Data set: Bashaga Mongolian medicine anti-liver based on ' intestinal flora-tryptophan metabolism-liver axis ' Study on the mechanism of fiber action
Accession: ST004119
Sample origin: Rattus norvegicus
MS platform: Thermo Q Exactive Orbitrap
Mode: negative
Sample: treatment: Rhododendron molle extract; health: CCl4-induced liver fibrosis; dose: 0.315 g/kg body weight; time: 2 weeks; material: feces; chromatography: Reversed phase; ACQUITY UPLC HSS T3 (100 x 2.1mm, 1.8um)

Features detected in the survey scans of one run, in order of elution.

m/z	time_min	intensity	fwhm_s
288.0512	3.77	1.2e6	8
424.1247	3.77	1.1e6	10
403.2334	3.77	8.8e5	23
481.1647	3.77	6.8e5	8
129.0545	3.80	4.6e6	15
285.1130	3.80	3.9e6	8
273.1706	3.80	2.7e6	11
541.2076	3.80	2.3e6	11
171.0653	3.80	1.4e6	6
245.1390	3.80	1.1e6	17
321.1817	3.80	1.0e6	8
477.1765	3.80	7.3e5	15
357.0978	3.84	3.6e6	8
319.0677	3.84	1.3e6	6
359.1137	3.84	1.3e6	15
527.3222	3.84	1.2e6	23
497.3119	3.84	1.2e6	25
421.1513	3.84	1.1e6	11
491.2858	3.84	8.8e5	19
291.0907	3.84	7.5e5	13
631.2385	3.84	6.6e5	11
389.1240	3.87	6.7e7	8
329.1028	3.87	1.1e7	13
187.0966	3.87	9.3e6	8
391.1397	3.87	4.5e6	8
345.2279	3.87	3.5e6	17
345.1341	3.87	2.9e6	13
195.0654	3.87	1.8e6	13
299.0626	3.87	1.6e6	8
392.0983	3.87	1.4e6	8
571.2183	3.87	1.4e6	15
319.1218	3.87	1.3e6	15
365.2330	3.87	1.3e6	11
472.2447	3.87	1.2e6	9
411.1055	3.87	9.8e5	11
271.1913	3.87	9.4e5	11
411.2385	3.87	8.2e5	15
492.2957	3.87	7.7e5	11
385.0926	3.87	7.1e5	8
601.2289	3.91	2.2e6	11
297.0765	3.91	1.3e6	9
317.1966	3.91	1.1e6	11
319.1660	3.91	1.1e6	11
381.2281	3.91	9.1e5	15
431.0438	3.91	6.5e5	9
391.1793	3.94	1.9e6	9
389.2543	3.94	1.5e6	21
419.1345	3.94	1.4e6	15
275.1863	3.94	1.2e6	11
271.1549	3.94	1.0e6	15
387.1483	3.94	1.0e6	13
339.1808	3.94	7.0e5	19
385.2231	3.94	6.1e5	49
303.2174	3.94	6.1e5	13
361.1655	3.98	7.3e6	11
423.2750	3.98	5.6e6	13
583.1817	3.98	3.3e6	15
503.3012	3.98	9.2e5	15
599.2132	3.98	7.9e5	13
569.2027	3.98	7.3e5	15
447.1295	3.98	7.2e5	9
391.2702	3.98	6.7e5	25
419.0803	3.98	6.7e5	11
375.1447	4.02	4.5e6	9
393.1951	4.02	1.7e6	15
355.1219	4.02	1.6e6	11
301.1443	4.02	1.3e6	9
513.3432	4.02	1.2e6	19
633.2928	4.02	1.0e6	15
393.2759	4.02	9.1e5	9
199.0968	4.02	8.9e5	11
377.1243	4.02	8.8e5	11
237.1126	4.02	8.8e5	9
689.2855	4.02	8.5e5	11
485.2211	4.05	1.4e6	15
421.2594	4.05	1.4e6	28
387.2388	4.05	1.1e6	26
375.2751	4.05	7.7e5	21
555.2238	4.05	7.4e5	13
367.2122	4.05	7.0e5	58
385.1325	4.05	6.7e5	13
481.3170	4.09	2.0e6	26
301.1080	4.09	1.3e6	11
435.1658	4.09	1.0e6	9
467.2646	4.09	6.8e5	26
201.1124	4.12	1.1e7	11
673.2908	4.12	1.8e6	9
363.1450	4.12	1.4e6	11
359.2704	4.12	1.1e6	9
479.3012	4.12	1.1e6	37
353.2332	4.12	6.3e5	19
517.3168	4.16	8.1e6	9
503.3377	4.16	4.2e6	11
365.2330	4.16	4.2e6	11
567.2628	4.16	2.9e6	11
363.2176	4.16	2.5e6	13
376.1037	4.16	1.9e6	11
313.1080	4.16	1.7e6	11
585.2341	4.16	1.4e6	9
365.1966	4.16	1.2e6	13
607.3135	4.16	8.0e5	11
281.1393	4.16	7.3e5	11
288.0513	4.16	6.1e5	9
405.1557	4.20	1.3e6	11
544.2554	4.23	7.5e5	9
423.2750	4.27	1.0e7	9
469.2803	4.27	4.6e6	11
403.2697	4.27	1.3e6	11
403.2487	4.27	9.5e5	26
498.2893	4.27	8.5e5	13
611.3444	4.27	7.2e5	15
345.2280	4.30	5.3e6	11
511.3273	4.30	2.1e6	13
489.3222	4.30	1.7e6	24
285.1130	4.30	1.5e6	11
535.3274	4.30	1.2e6	11
349.2017	4.30	9.5e5	15
373.2593	4.30	6.4e5	32
305.1868	4.34	3.0e6	9
464.2185	4.34	8.9e5	9
514.2839	4.34	6.7e5	9
137.0232	4.34	6.5e5	9
493.3171	4.34	6.2e5	61
409.1899	4.38	4.1e6	26
749.2802	4.38	2.7e6	9
403.1396	4.38	8.2e5	13
429.1945	4.38	7.2e5	11
407.2799	4.41	4.1e7	11
331.2488	4.41	2.5e6	11
503.3382	4.41	2.4e6	11
485.2906	4.41	2.1e6	13
443.2566	4.41	7.6e5	13
525.2128	4.41	6.7e5	9
517.0984	4.41	6.4e5	9
279.1599	4.41	6.3e5	9
501.3219	4.45	4.5e6	11
367.2487	4.45	1.8e6	9
215.1282	4.45	1.1e6	9
244.0434	4.45	8.4e5	9
553.2837	4.48	2.0e6	17
256.0612	4.48	1.3e6	9
533.3115	4.48	9.5e5	13
407.1742	4.52	3.0e6	13
365.2329	4.56	3.3e6	9
329.2331	4.56	1.8e6	11
519.3329	4.56	6.1e5	15
453.2855	4.59	2.7e7	11
393.1951	4.59	8.2e6	11
815.5666	4.59	5.6e6	9
401.0874	4.59	2.4e6	9
421.1866	4.59	2.2e6	11
301.2017	4.59	2.1e6	9
581.2783	4.59	1.4e6	13
569.3145	4.59	1.3e6	11
475.2677	4.59	1.2e6	22
315.1235	4.59	9.2e5	9
227.1283	4.59	8.5e5	13
553.2102	4.59	7.7e5	11
505.3171	4.59	7.0e5	56
265.1443	4.59	6.7e5	11
293.1063	4.59	6.7e5	9
837.5475	4.59	6.5e5	11
487.3062	4.63	7.8e6	13
297.1129	4.63	3.1e6	11
357.1341	4.63	2.6e6	9
360.1087	4.63	2.5e6	6
420.1296	4.63	2.3e6	9
465.3216	4.63	2.0e6	13
375.1812	4.63	1.7e6	11
451.2699	4.63	1.3e6	41
323.1859	4.63	1.0e6	11
513.2885	4.63	7.1e5	13
327.1235	4.63	6.9e5	9
581.1082	4.63	6.8e5	9
415.1786	4.63	6.8e5	13
363.2175	4.66	5.1e6	9
405.2644	4.66	2.9e6	41
473.3267	4.70	1.6e6	13
281.0520	4.70	6.9e5	7
291.1236	4.74	3.9e6	9
565.2471	4.74	1.1e6	11
287.2225	4.74	9.8e5	9
567.2989	4.77	1.9e6	13
229.1439	4.81	1.6e7	9
503.3376	4.81	3.8e6	11
671.2748	4.81	3.3e6	11
225.1490	4.81	2.0e6	9
554.3482	4.81	9.8e5	9
331.2487	4.84	4.7e6	13
257.0816	4.84	1.7e6	9
143.8639	4.84	1.0e6	17
272.0563	4.84	9.0e5	9
539.2283	4.88	2.0e6	11
515.3009	4.88	1.7e6	15
365.2329	4.88	1.1e6	11
453.2855	4.92	1.5e7	11
375.1843	4.92	2.1e6	11
815.5665	4.92	9.8e5	9
409.1720	4.92	9.1e5	11
475.2677	4.92	8.9e5	11
602.2237	4.92	6.3e5	9
407.2798	4.95	1.0e7	13
471.3111	4.95	2.6e6	9
327.2174	4.95	1.0e6	11
633.3638	4.99	1.0e6	15
521.3480	4.99	6.3e5	26
420.2290	5.10	6.6e5	9
272.0563	5.14	3.0e6	11
551.2681	5.14	1.1e6	13
385.2383	5.14	9.9e5	11
421.2594	5.17	6.2e6	11
197.8071	5.17	2.0e6	43
195.8100	5.17	1.5e6	48
199.8041	5.17	9.7e5	43
267.1600	5.17	6.8e5	9
565.2832	5.17	6.1e5	11
122.8928	5.21	1.5e6	41
387.2539	5.21	1.4e6	11
377.2001	5.21	7.5e5	13
243.8988	5.21	7.5e5	26
553.3198	5.21	6.2e5	15
484.3024	5.24	4.9e6	9
473.3268	5.24	4.9e6	13
214.8792	5.24	3.0e6	41
241.8984	5.24	2.3e6	30
168.8860	5.24	1.4e6	41
195.9051	5.24	1.3e6	28
467.3124	5.24	1.1e6	9
433.2591	5.24	8.2e5	11
421.3067	5.24	7.1e5	9
221.0812	5.28	1.7e6	9
475.3062	5.28	9.7e5	32
435.2749	5.28	9.1e5	11
591.3180	5.28	8.2e5	11
533.3116	5.28	7.4e5	11
302.0667	5.32	6.6e6	9
593.3337	5.32	4.4e6	9
141.8668	5.32	2.3e6	50
515.3010	5.32	2.3e6	11
487.3063	5.32	2.1e6	15
389.2695	5.32	1.9e6	13
143.8639	5.32	1.3e6	35
487.3424	5.35	8.7e6	13
501.3217	5.35	4.8e6	13
329.2330	5.35	1.5e6	24
146.9647	5.39	3.0e6	13
160.8408	5.39	1.2e6	58
317.0662	5.39	6.8e5	9
293.1756	5.42	1.8e6	9
490.3531	5.42	9.2e5	11
457.2956	5.42	7.1e5	15
193.0860	5.46	1.4e6	9
349.2017	5.46	6.9e5	11
451.2697	5.50	2.1e6	11
597.3259	5.50	1.0e6	21
391.1549	5.50	1.0e6	11
465.3216	5.50	7.2e5	30
499.3060	5.53	2.6e6	15
498.2815	5.53	1.7e6	8
487.3423	5.60	1.3e7	8
596.3228	5.60	2.3e6	21
377.1999	5.60	1.8e6	15
879.6333	5.60	1.4e6	10
485.2904	5.60	1.2e6	17
553.2840	5.60	1.1e6	10
545.2781	5.60	9.4e5	10
495.3322	5.60	8.6e5	15
493.3532	5.60	7.3e5	13
565.2832	5.60	7.3e5	17
967.4895	5.60	6.9e5	6
491.3379	5.60	6.8e5	36
523.2728	5.60	6.6e5	10
437.2902	5.64	2.3e8	8
391.2849	5.64	1.6e8	8
783.5764	5.64	1.1e8	8
459.2724	5.64	7.1e6	10
883.5010	5.64	6.0e6	8
537.2150	5.64	5.6e6	10
539.3041	5.64	5.6e6	8
477.3216	5.64	3.1e6	10
805.5585	5.64	2.0e6	8
567.2986	5.64	1.7e6	8
926.4828	5.64	1.6e6	10
449.3268	5.64	1.6e6	13
463.3062	5.64	1.4e6	19
409.2957	5.64	1.1e6	8
461.2913	5.64	9.5e5	13
553.3195	5.64	9.0e5	10
445.2952	5.64	8.4e5	19
447.3114	5.64	8.2e5	13
498.3183	5.64	7.7e5	10
126.9037	5.64	6.9e5	32
165.0182	5.64	6.4e5	17
881.5055	5.64	6.1e5	8
407.2797	5.67	5.6e6	10
315.2538	5.67	2.5e6	10
721.4283	5.67	1.2e6	17
799.5712	5.67	1.0e6	8
497.2936	5.67	9.3e5	21
359.1894	5.70	1.9e7	8
257.1755	5.70	3.0e6	8
491.3009	5.70	2.5e6	8
497.3484	5.70	8.7e5	15
423.1845	5.70	8.4e5	10
381.1716	5.70	7.3e5	11
551.3037	5.70	6.9e5	25
535.2731	5.70	6.6e5	12
519.3323	5.70	6.4e5	21
471.3111	5.74	5.2e6	11
486.3179	5.74	2.3e6	11
469.3287	5.74	6.3e5	6
617.3310	5.77	5.0e6	11
595.3993	5.77	6.2e5	9
593.1297	5.77	6.1e5	11
595.3494	5.81	1.0e8	11
658.3448	5.81	1.6e7	9
537.2885	5.81	1.5e7	9
504.3691	5.81	3.1e6	11
631.3259	5.81	2.4e6	9
781.5610	5.81	1.8e6	9
680.3267	5.81	1.8e6	9
487.3061	5.85	1.6e6	11
549.2521	5.85	6.6e5	11
538.3532	5.88	1.8e6	11
143.8639	5.88	1.3e6	19
615.3528	5.88	7.9e5	11
499.3061	5.92	6.3e6	11
617.3684	5.92	6.2e6	9
309.1704	5.92	7.7e5	8
435.2746	5.95	3.6e7	11
389.2693	5.95	2.0e7	11
293.1756	5.95	4.3e6	11
779.5452	5.95	1.5e6	15
457.2568	5.95	1.5e6	11
452.2649	5.95	9.8e5	8
236.1048	5.95	9.7e5	9
214.8792	5.99	4.6e6	80
187.8600	5.99	2.9e6	73
216.8762	5.99	1.5e6	78
535.1994	5.99	1.4e6	9
554.3479	5.99	1.1e6	9
465.3214	6.02	7.0e5	13
311.2225	6.02	6.2e5	13
313.2382	6.06	1.6e6	11
485.3267	6.10	2.1e6	15
580.3274	6.10	1.1e6	11
501.3217	6.13	7.7e6	9
761.4103	6.13	3.6e6	9
482.2866	6.13	2.6e6	9
315.2538	6.13	1.7e6	17
437.2903	6.17	6.6e6	17
141.8668	6.17	2.5e6	52
459.2725	6.17	2.4e6	15
449.3268	6.17	1.6e6	24
495.3323	6.17	7.3e5	15
309.1704	6.20	3.6e6	11
473.3266	6.24	1.2e7	11
146.9647	6.24	3.5e6	39
256.0610	6.24	2.1e6	9
162.8379	6.24	1.3e6	17
495.2782	6.24	8.6e5	13
539.3039	6.24	7.4e5	11
391.2850	6.28	1.1e8	15
783.5763	6.28	1.3e7	11
197.8070	6.28	2.3e6	67
645.4934	6.28	2.0e6	9
805.5585	6.28	1.9e6	9
195.8100	6.28	1.9e6	67
491.2096	6.28	1.6e6	15
427.2612	6.28	1.4e6	11
424.2465	6.28	1.3e6	9
534.1915	6.28	9.6e5	13
536.3218	6.28	9.2e5	11
837.4944	6.28	6.1e5	11
487.3425	6.31	1.4e6	13
433.2951	6.35	6.2e5	9
485.3267	6.38	1.6e6	9
374.2445	6.42	1.3e6	9
420.2501	6.42	1.1e6	9
580.3273	6.42	1.0e6	11
471.3112	6.46	2.3e6	11
286.0718	6.46	1.6e6	11
321.2067	6.49	3.5e6	9
596.3222	6.49	2.0e6	15
438.2621	6.49	1.7e6	11
239.1284	6.56	2.5e6	9
195.1382	6.56	2.2e6	9
311.2226	6.56	1.2e6	17
305.1756	6.56	6.8e5	9
445.2955	6.60	7.2e5	11
293.1757	6.64	1.1e6	11
459.3117	6.64	7.0e5	15
313.2382	6.67	2.5e6	20
523.3091	6.67	7.9e5	13
438.2622	6.75	3.7e6	11
484.3024	6.75	8.3e5	9
457.3320	6.78	3.0e7	9
389.2695	6.78	7.2e6	13
122.8928	6.78	1.9e6	54
525.3192	6.78	1.2e6	9
